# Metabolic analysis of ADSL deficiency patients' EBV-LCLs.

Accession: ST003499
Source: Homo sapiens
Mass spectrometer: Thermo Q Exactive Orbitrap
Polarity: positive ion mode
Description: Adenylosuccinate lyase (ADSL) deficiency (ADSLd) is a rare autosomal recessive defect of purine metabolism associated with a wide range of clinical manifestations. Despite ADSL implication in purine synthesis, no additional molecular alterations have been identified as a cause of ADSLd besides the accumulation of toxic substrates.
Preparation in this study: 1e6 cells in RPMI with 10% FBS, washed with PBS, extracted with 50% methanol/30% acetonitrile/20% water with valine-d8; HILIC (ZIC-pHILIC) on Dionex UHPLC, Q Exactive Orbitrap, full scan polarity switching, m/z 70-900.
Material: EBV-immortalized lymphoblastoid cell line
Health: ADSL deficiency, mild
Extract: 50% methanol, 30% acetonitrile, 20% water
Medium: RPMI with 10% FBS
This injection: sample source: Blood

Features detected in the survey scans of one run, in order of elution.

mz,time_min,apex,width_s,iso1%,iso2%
189.135,14.64,2.5e5,13,-,-
118.091,14.66,7.7e4,24,-,-
178.107,14.68,7.2e4,225,-,-
222.921,14.68,7.1e4,66,-,-
126.091,14.70,7.7e4,139,-,-
158.118,14.74,9.1e4,139,-,-
181.048,14.74,8.1e4,211,-,-
255.098,14.77,2.7e5,19,-,-
175.144,14.77,2.2e5,15,-,-
139.050,14.77,1.4e5,31,-,-
712.362,14.77,1.1e5,17,-,-
223.133,14.79,8.7e4,224,-,-
89.107,14.79,7.2e4,94,-,-
155.082,14.81,8.9e4,78,-,-
344.059,14.83,1.9e5,10,-,-
188.176,14.85,7.4e5,113,-,-
177.087,14.85,7.2e4,19,-,-
250.051,14.87,6.3e5,120,-,-
712.076,14.91,1.1e5,6,-,-
523.998,14.91,7.9e4,32,-,-
306.254,14.91,7.4e4,69,-,-
238.898,14.94,1.6e5,196,-,-
275.258,14.94,1.0e5,150,-,-
242.907,14.94,7.6e4,45,-,-
269.111,14.98,8.8e4,121,-,-
335.158,14.98,8.5e4,118,-,-
350.987,15.04,1.1e5,45,-,-
188.128,15.04,1.0e5,379,-,-
183.102,15.06,1.3e5,275,-,-
98.984,15.11,4.2e5,22,-,-
143.107,15.11,8.5e4,92,-,-
138.091,15.11,7.4e4,53,-,-
118.090,15.11,7.3e4,10,-,-
139.050,15.13,1.4e5,52,-,-
182.118,15.13,7.9e4,112,-,-
252.159,15.13,7.8e4,45,-,-
712.505,15.13,7.1e4,19,-,-
228.084,15.15,1.3e5,139,-,-
226.107,15.15,7.9e4,60,-,-
98.984,15.19,3.7e5,9,-,-
